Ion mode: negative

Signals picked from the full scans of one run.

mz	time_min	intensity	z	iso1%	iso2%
613.142	2.18	1.7e1	-	-	-
305.791	2.18	1.6e1	-	-	-
242.866	2.18	9.7e0	-	-	-
143.899	2.21	1.3e1	-	-	-
137.011	2.23	1.3e1	-	-	-
140.901	2.23	1.3e1	-	-	-
178.847	2.26	1.3e1	-	-	-
116.928	2.28	1.3e1	-	-	-
148.900	2.28	1.2e1	-	-	-
218.833	2.28	6.1e0	-	-	-
306.080	2.30	2.8e1	-	-	-
302.787	2.30	2.1e1	-	-	-
190.886	2.30	1.2e1	-	-	-
145.894	2.36	1.6e1	-	-	-
613.159	2.36	1.1e1	-	-	-
643.120	2.38	2.1e1	-	-	-
479.048	2.38	1.9e1	-	-	-
438.029	2.38	8.5e0	-	-	-
341.090	2.40	2.7e1	-	-	-
144.893	2.40	1.8e1	-	-	-
158.894	2.47	2.9e1	-	-	-
248.943	2.47	2.9e1	-	-	-
302.778	2.50	2.1e1	-	-	-
220.830	2.52	1.0e1	-	-	-
532.943	2.53	2.5e1	-	-	-
665.084	2.55	2.8e1	-	-	-
604.074	2.55	2.3e1	-	-	-
647.074	2.55	2.2e1	-	-	-
632.083	2.57	2.6e1	-	-	-
527.006	2.57	1.5e1	-	-	-
116.927	2.62	1.1e1	-	-	-
305.777	2.64	1.3e1	-	-	-
144.895	2.67	2.1e1	-	-	-
145.904	2.70	8.1e0	-	-	-
306.784	2.72	2.1e1	-	-	-
612.135	2.72	1.6e1	-	-	-
631.078	2.72	7.1e0	-	-	-
307.080	2.74	2.5e1	-	-	-
148.902	2.77	1.6e1	-	-	-
140.899	2.77	1.3e1	-	-	-
